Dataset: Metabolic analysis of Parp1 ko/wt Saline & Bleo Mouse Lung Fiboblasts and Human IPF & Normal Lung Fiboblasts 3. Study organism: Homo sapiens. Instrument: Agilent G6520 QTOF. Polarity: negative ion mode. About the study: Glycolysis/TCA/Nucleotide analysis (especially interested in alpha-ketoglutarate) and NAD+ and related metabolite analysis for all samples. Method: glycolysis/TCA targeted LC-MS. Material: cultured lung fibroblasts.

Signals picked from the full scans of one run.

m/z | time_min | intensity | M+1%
856.979 | 0.21 | 1.8e3 | -
150.934 | 0.21 | 1.3e3 | -
248.042 | 0.24 | 1.6e3 | -
248.042 | 0.34 | 1.7e3 | -
171.102 | 0.46 | 1.1e3 | -
253.215 | 0.54 | 1.2e3 | -
116.970 | 0.56 | 1.2e3 | -
208.936 | 0.74 | 1.1e3 | -
171.137 | 0.77 | 2.0e3 | -
284.267 | 0.82 | 1.5e3 | -
171.101 | 0.85 | 1.3e3 | -
1176.233 | 0.92 | 1.9e3 | 42
253.217 | 0.92 | 1.5e3 | -
999.013 | 0.92 | 1.3e3 | -
150.935 | 0.92 | 1.1e3 | -
305.246 | 0.92 | 1.1e3 | -
263.052 | 0.99 | 1.3e3 | -
171.137 | 1.00 | 1.9e3 | -
176.987 | 1.02 | 1.1e3 | -
116.970 | 1.05 | 1.3e3 | -
978.975 | 1.15 | 1.1e3 | -
263.051 | 1.24 | 1.4e3 | -
281.247 | 1.25 | 1.9e3 | -
248.043 | 1.33 | 1.7e3 | -
116.971 | 1.55 | 1.6e3 | -
867.185 | 1.57 | 2.0e4 | -
179.056 | 1.58 | 3.1e3 | 19
313.077 | 1.60 | 1.6e5 | 28
149.009 | 1.60 | 3.4e4 | 15
793.166 | 1.60 | 2.3e4 | 78
872.181 | 1.60 | 4.6e3 | -
221.048 | 1.60 | 1.9e3 | -
243.054 | 1.60 | 1.5e3 | -
375.044 | 1.60 | 1.3e3 | -
239.059 | 1.62 | 2.1e5 | 21
165.040 | 1.62 | 1.8e5 | 15
223.028 | 1.62 | 1.5e5 | 21
297.046 | 1.62 | 5.5e4 | 31
91.021 | 1.62 | 3.3e4 | 8
719.147 | 1.62 | 2.2e4 | 65
373.057 | 1.62 | 6.6e3 | -
267.056 | 1.62 | 1.4e3 | -
301.034 | 1.62 | 1.3e3 | -
433.074 | 1.62 | 1.2e3 | 37
431.034 | 1.62 | 1.2e3 | -
645.128 | 1.63 | 1.6e4 | 56
371.065 | 1.63 | 1.5e4 | 40
253.074 | 1.63 | 3.2e3 | 23
447.065 | 1.63 | 2.2e3 | -
374.054 | 1.63 | 2.2e3 | -
983.997 | 1.63 | 1.9e3 | -
448.063 | 1.63 | 1.1e3 | -
571.109 | 1.65 | 1.0e4 | 52
497.090 | 1.65 | 4.7e3 | 46
357.011 | 1.65 | 2.1e3 | -
341.072 | 1.65 | 1.6e3 | -
575.105 | 1.67 | 2.1e3 | 36
143.105 | 1.67 | 1.2e3 | -
423.076 | 1.68 | 1.4e3 | -
137.890 | 1.73 | 1.1e3 | -
249.036 | 1.75 | 3.7e3 | 12
780.029 | 1.77 | 1.1e3 | -
208.934 | 1.80 | 1.1e3 | -
195.811 | 1.82 | 1.4e3 | -
1062.018 | 1.83 | 1.6e3 | -
1017.221 | 1.88 | 1.9e4 | 71
1015.223 | 1.88 | 1.5e4 | 95
1089.241 | 1.88 | 8.5e3 | 99
301.031 | 1.88 | 1.8e3 | -
500.086 | 1.88 | 1.5e3 | -
197.807 | 1.88 | 1.2e3 | -
1091.240 | 1.90 | 1.2e4 | 70
1165.260 | 1.90 | 5.6e3 | 82
1163.260 | 1.90 | 3.7e3 | 116
285.097 | 1.90 | 1.8e3 | -
281.012 | 1.91 | 1.2e3 | -
342.073 | 1.96 | 1.4e3 | -
206.996 | 2.00 | 1.4e3 | -
285.092 | 2.00 | 1.2e3 | -
447.064 | 2.01 | 4.4e3 | -
448.065 | 2.01 | 2.1e3 | -
505.050 | 2.03 | 1.9e3 | -
401.044 | 2.03 | 1.2e3 | -
321.062 | 2.05 | 1.1e3 | -
282.997 | 2.06 | 2.2e3 | -
180.057 | 2.06 | 1.5e3 | -
261.051 | 2.06 | 1.1e3 | -
431.032 | 2.08 | 3.3e3 | 46
227.022 | 2.08 | 2.9e3 | -
311.081 | 2.08 | 1.8e3 | -
385.094 | 2.08 | 1.2e3 | -
337.037 | 2.08 | 1.2e3 | -
209.068 | 2.08 | 1.2e3 | -
506.048 | 2.08 | 1.1e3 | -
241.057 | 2.10 | 7.5e4 | 15
226.026 | 2.10 | 7.7e3 | -
254.076 | 2.10 | 2.1e3 | -
147.030 | 2.10 | 1.7e3 | -
449.065 | 2.10 | 1.5e3 | -
223.028 | 2.11 | 4.2e5 | -
314.078 | 2.11 | 1.2e5 | -
315.076 | 2.11 | 7.4e4 | -
373.056 | 2.11 | 1.5e4 | 29
221.049 | 2.11 | 5.5e3 | -
357.013 | 2.11 | 5.5e3 | 35
168.039 | 2.11 | 4.1e3 | -
267.055 | 2.11 | 3.2e3 | -
281.014 | 2.11 | 1.5e3 | 27
92.023 | 2.13 | 6.6e3 | -
375.046 | 2.13 | 3.1e3 | -
445.082 | 2.13 | 2.1e3 | -
255.073 | 2.13 | 1.6e3 | -
169.037 | 2.13 | 1.2e3 | -
435.064 | 2.15 | 1.1e3 | -
360.055 | 2.15 | 1.1e3 | -
285.043 | 2.16 | 1.5e3 | -
317.074 | 2.20 | 5.6e3 | -
239.059 | 2.21 | 6.0e5 | 21
165.040 | 2.21 | 5.0e5 | 14
313.078 | 2.21 | 4.3e5 | -
297.047 | 2.21 | 1.4e5 | 28
149.009 | 2.21 | 9.3e4 | 14
224.029 | 2.21 | 8.5e4 | -
91.022 | 2.21 | 8.2e4 | -
371.065 | 2.21 | 3.9e4 | 37
316.076 | 2.21 | 1.6e4 | -
253.075 | 2.21 | 8.9e3 | -
93.020 | 2.21 | 3.6e3 | -
359.053 | 2.21 | 3.2e3 | -
301.034 | 2.21 | 2.8e3 | -
415.091 | 2.21 | 2.3e3 | -
163.060 | 2.21 | 1.7e3 | -
225.026 | 2.23 | 5.2e4 | -
300.042 | 2.23 | 6.3e3 | -
341.072 | 2.23 | 3.3e3 | -
179.056 | 2.25 | 8.1e3 | -
432.033 | 2.25 | 1.4e3 | -
237.076 | 2.25 | 1.1e3 | -
360.061 | 2.26 | 1.2e3 | -
227.202 | 2.28 | 1.1e3 | -
747.517 | 2.30 | 1.7e3 | -
722.508 | 2.30 | 1.6e3 | 50
746.511 | 2.30 | 1.6e3 | -
794.556 | 2.30 | 1.5e3 | -
748.524 | 2.30 | 1.3e3 | -
764.540 | 2.30 | 1.1e3 | 45
792.572 | 2.31 | 3.9e3 | 50
790.561 | 2.31 | 2.5e3 | 41
766.523 | 2.31 | 2.3e3 | 37
222.049 | 2.31 | 1.3e3 | -
261.056 | 2.33 | 1.6e3 | -
129.092 | 2.33 | 1.1e3 | -
176.989 | 2.36 | 1.2e3 | -
793.166 | 2.41 | 7.2e4 | 72
719.148 | 2.41 | 7.1e4 | 64
867.186 | 2.41 | 5.1e4 | 80
943.203 | 2.41 | 3.3e4 | 65
941.205 | 2.41 | 2.9e4 | 87
575.105 | 2.41 | 6.5e3 | 36
423.073 | 2.41 | 4.3e3 | 33
349.054 | 2.41 | 1.6e3 | 26
645.129 | 2.43 | 5.5e4 | 58
571.110 | 2.43 | 3.4e4 | 50
497.091 | 2.43 | 1.4e4 | 47
796.020 | 2.43 | 1.5e3 | -
501.085 | 2.45 | 2.3e3 | 33
715.973 | 2.45 | 2.2e3 | 17
1046.006 | 2.45 | 1.2e3 | -
1005.968 | 2.46 | 2.4e3 | 40
693.970 | 2.46 | 1.8e3 | -
116.971 | 2.46 | 1.6e3 | -
726.140 | 2.46 | 1.4e3 | 32
897.021 | 2.46 | 1.1e3 | -
955.972 | 2.48 | 4.6e5 | 19
940.000 | 2.48 | 1.4e4 | -
855.977 | 2.48 | 1.3e4 | 23
1033.986 | 2.48 | 3.8e3 | -
581.957 | 2.48 | 3.5e3 | -
755.983 | 2.48 | 3.2e3 | 19
150.934 | 2.48 | 2.2e3 | -
884.007 | 2.48 | 1.4e3 | 30
152.931 | 2.49 | 1.3e3 | -
357.933 | 2.49 | 1.1e3 | -
176.992 | 2.49 | 1.1e3 | -
249.034 | 2.53 | 1.3e3 | -
116.928 | 2.54 | 1.3e4 | -
768.531 | 2.54 | 4.1e3 | 53
941.002 | 2.54 | 2.6e3 | -
116.969 | 2.54 | 2.1e3 | -
737.533 | 2.54 | 1.7e3 | -
261.059 | 2.54 | 1.6e3 | -
117.928 | 2.54 | 1.3e3 | -
794.551 | 2.54 | 1.3e3 | -
766.525 | 2.54 | 1.2e3 | -
739.539 | 2.54 | 1.2e3 | -
311.081 | 2.56 | 4.3e3 | 26
757.978 | 2.56 | 1.2e3 | -
239.059 | 2.58 | 7.9e4 | 21
165.040 | 2.58 | 6.4e4 | 16
313.077 | 2.58 | 5.5e4 | 29
223.027 | 2.58 | 5.5e4 | 20
297.046 | 2.58 | 2.1e4 | 26
149.009 | 2.58 | 1.3e4 | -
91.021 | 2.58 | 1.2e4 | -
409.309 | 2.58 | 8.8e3 | 32
371.064 | 2.58 | 6.4e3 | 32
233.153 | 2.58 | 5.1e3 | 21
235.179 | 2.58 | 3.0e3 | -
151.003 | 2.58 | 1.4e3 | -
792.567 | 2.58 | 1.4e3 | -
300.041 | 2.58 | 1.2e3 | -
253.074 | 2.59 | 1.8e3 | 27
226.028 | 2.59 | 1.2e3 | -
790.552 | 2.59 | 1.1e3 | -
143.107 | 2.61 | 1.6e3 | -
136.891 | 2.63 | 7.5e3 | -
135.894 | 2.63 | 2.8e3 | -
134.894 | 2.64 | 2.1e4 | -
179.057 | 2.64 | 1.4e3 | -
132.899 | 2.64 | 1.3e3 | -
284.268 | 2.73 | 1.6e3 | -
1090.239 | 2.74 | 1.1e3 | -
908.052 | 2.76 | 1.4e3 | -
150.009 | 2.76 | 1.2e3 | -
193.052 | 2.81 | 1.5e3 | -
176.043 | 2.88 | 1.3e3 | -
143.108 | 3.03 | 1.3e3 | -
284.265 | 3.09 | 1.3e3 | -
263.053 | 3.16 | 1.4e3 | -
261.057 | 3.21 | 3.5e3 | -
1007.994 | 3.22 | 1.1e3 | -
171.101 | 3.26 | 1.2e3 | -
149.009 | 3.31 | 1.3e3 | -
194.905 | 3.34 | 1.3e3 | -
305.022 | 3.37 | 1.1e3 | -
217.003 | 3.39 | 2.8e3 | -
983.989 | 3.44 | 1.8e3 | -
248.044 | 3.44 | 1.2e3 | -
194.904 | 3.49 | 1.2e3 | -
154.944 | 3.49 | 1.2e3 | -
154.947 | 3.52 | 1.1e3 | -
250.144 | 3.54 | 4.8e3 | 20
274.050 | 3.54 | 1.2e3 | -
129.089 | 3.56 | 1.1e3 | -
265.147 | 3.61 | 1.4e3 | -
325.183 | 3.66 | 1.3e3 | -
263.053 | 3.69 | 1.4e3 | -
171.137 | 3.70 | 1.8e3 | -
208.070 | 3.74 | 1.5e3 | -
194.906 | 3.79 | 1.4e3 | -
311.166 | 3.79 | 1.3e3 | -
253.216 | 3.82 | 1.2e3 | -
121.033 | 3.92 | 1.4e3 | -
227.199 | 3.95 | 1.7e3 | -
171.138 | 3.99 | 1.7e3 | -
1008.007 | 3.99 | 1.1e3 | -
248.972 | 4.02 | 1.0e4 | -
283.263 | 4.15 | 5.7e4 | 21
171.101 | 4.15 | 1.1e3 | -
379.250 | 4.17 | 1.2e3 | -
248.044 | 4.20 | 1.3e3 | -
176.044 | 4.22 | 1.9e3 | -
171.137 | 4.24 | 1.8e3 | -
116.970 | 4.24 | 1.5e3 | -
251.095 | 4.28 | 1.3e3 | -
269.246 | 4.32 | 1.6e3 | -
281.248 | 4.35 | 1.6e3 | -
256.236 | 4.40 | 5.2e3 | -
208.071 | 4.42 | 1.7e3 | -
121.032 | 4.42 | 1.4e3 | -
255.232 | 4.45 | 2.8e4 | -
297.047 | 4.47 | 1.2e3 | -
176.988 | 4.50 | 1.2e3 | -
241.216 | 4.58 | 3.2e3 | -
248.042 | 4.68 | 1.7e3 | -
177.040 | 4.68 | 1.1e3 | -
263.052 | 4.75 | 1.7e3 | -
227.201 | 4.80 | 3.4e3 | -
171.135 | 4.82 | 1.5e3 | -
281.247 | 4.83 | 1.6e3 | -
780.026 | 4.85 | 1.1e3 | -
194.906 | 4.95 | 1.5e3 | -
208.933 | 5.18 | 1.1e3 | -
176.989 | 5.21 | 1.2e3 | -
1040.037 | 5.30 | 6.3e4 | 25
199.170 | 5.30 | 2.1e3 | -
1176.233 | 5.30 | 1.6e3 | 43
253.215 | 5.30 | 1.5e3 | -
357.927 | 5.30 | 1.3e3 | -
603.960 | 5.30 | 1.2e3 | -
176.045 | 5.43 | 1.6e3 | -
287.000 | 5.46 | 1.4e3 | -
132.899 | 5.46 | 1.1e3 | -
313.077 | 5.48 | 1.3e3 | -
299.002 | 5.49 | 1.1e3 | -
223.026 | 5.51 | 2.0e3 | -
605.997 | 5.58 | 2.1e3 | -
151.053 | 5.59 | 1.7e3 | -
116.928 | 5.61 | 1.4e3 | -
978.975 | 5.64 | 1.3e3 | -
1008.001 | 5.64 | 1.2e3 | -
691.970 | 5.69 | 1.8e3 | -
235.176 | 5.69 | 1.1e3 | -
313.080 | 5.78 | 1.3e3 | -
121.032 | 5.79 | 1.2e3 | -
313.078 | 5.89 | 1.3e3 | -
176.988 | 5.91 | 1.2e3 | -
171.101 | 6.03 | 1.3e3 | -
193.053 | 6.24 | 2.2e3 | -
194.905 | 6.32 | 1.9e3 | -
129.091 | 6.36 | 1.1e3 | -
274.051 | 6.46 | 1.5e3 | -
313.075 | 6.51 | 1.2e3 | -
263.053 | 6.52 | 1.8e3 | -
174.990 | 6.54 | 1.1e3 | -
313.078 | 6.59 | 1.3e3 | -
171.137 | 6.62 | 2.3e3 | -
151.053 | 6.72 | 2.8e3 | -
119.036 | 6.74 | 3.8e5 | 7
996.010 | 6.74 | 3.3e5 | 22
805.984 | 6.74 | 1.4e5 | 16
1040.037 | 6.74 | 9.8e4 | 28
982.995 | 6.74 | 2.6e4 | 19
727.991 | 6.74 | 2.5e4 | 15
966.994 | 6.74 | 2.5e4 | 20
939.998 | 6.74 | 1.3e4 | 22
896.016 | 6.74 | 1.1e4 | 25
261.058 | 6.74 | 1.0e4 | -
827.986 | 6.74 | 8.5e3 | 19
581.957 | 6.74 | 4.9e3 | 12
706.992 | 6.74 | 3.4e3 | 15
691.974 | 6.74 | 3.1e3 | -
605.997 | 6.74 | 2.8e3 | -
693.971 | 6.74 | 2.4e3 | -
715.971 | 6.74 | 2.3e3 | -
1005.969 | 6.74 | 2.2e3 | 30
1176.236 | 6.74 | 2.2e3 | -
978.977 | 6.74 | 2.1e3 | -
1046.004 | 6.74 | 2.0e3 | -
796.021 | 6.74 | 2.0e3 | -
116.971 | 6.74 | 1.9e3 | -
357.930 | 6.74 | 1.9e3 | -
603.959 | 6.74 | 1.9e3 | -
281.248 | 6.74 | 1.7e3 | -
908.051 | 6.74 | 1.7e3 | -
1008.001 | 6.74 | 1.7e3 | -
593.976 | 6.74 | 1.7e3 | -
305.247 | 6.74 | 1.6e3 | -
481.964 | 6.74 | 1.5e3 | -
345.012 | 6.74 | 1.4e3 | -
303.232 | 6.74 | 1.4e3 | -
253.216 | 6.74 | 1.4e3 | -
469.945 | 6.74 | 1.4e3 | -
113.021 | 6.74 | 1.2e3 | -
884.008 | 6.74 | 1.1e3 | -
135.894 | 6.80 | 2.2e3 | -
171.101 | 6.84 | 1.2e3 | -
157.122 | 6.89 | 4.5e3 | -
143.106 | 6.90 | 1.6e3 | -
194.906 | 6.95 | 1.4e3 | -
176.986 | 7.09 | 1.4e3 | -
176.044 | 7.14 | 2.1e3 | -
121.031 | 7.19 | 1.3e3 | -
284.265 | 7.27 | 1.4e3 | -
285.100 | 7.28 | 3.2e3 | -
176.988 | 7.30 | 1.2e3 | -
208.935 | 7.32 | 1.1e3 | -
1008.005 | 7.35 | 1.2e3 | -
207.069 | 7.38 | 1.1e4 | -
143.107 | 7.38 | 3.1e3 | -
274.051 | 7.40 | 1.3e3 | -
165.040 | 7.40 | 1.2e3 | -
241.216 | 7.48 | 2.3e3 | -
239.059 | 7.48 | 1.7e3 | -
174.990 | 7.50 | 1.1e3 | -
171.133 | 7.53 | 1.9e3 | -
132.899 | 7.57 | 1.1e3 | -
121.033 | 7.67 | 1.2e3 | -
239.060 | 7.68 | 1.4e3 | -
235.182 | 7.70 | 1.1e3 | -
129.091 | 7.72 | 1.7e3 | -
603.960 | 7.72 | 1.1e3 | -
208.071 | 7.83 | 1.6e3 | -
253.216 | 7.93 | 1.3e3 | -
223.025 | 7.98 | 1.5e3 | -
115.076 | 8.16 | 2.4e3 | -
263.053 | 8.16 | 1.5e3 | -
691.969 | 8.25 | 1.5e3 | -
176.042 | 8.41 | 1.4e3 | -
281.247 | 8.43 | 1.6e3 | -
728.990 | 8.43 | 1.3e3 | -
693.969 | 8.53 | 1.2e3 | -
174.992 | 8.59 | 1.2e3 | -
193.053 | 8.63 | 2.4e3 | -
263.053 | 8.63 | 2.0e3 | -
208.933 | 8.71 | 1.3e3 | -
171.101 | 8.79 | 1.3e3 | -
208.072 | 8.81 | 1.4e3 | -
227.201 | 9.06 | 1.9e3 | -
171.100 | 9.06 | 1.2e3 | -
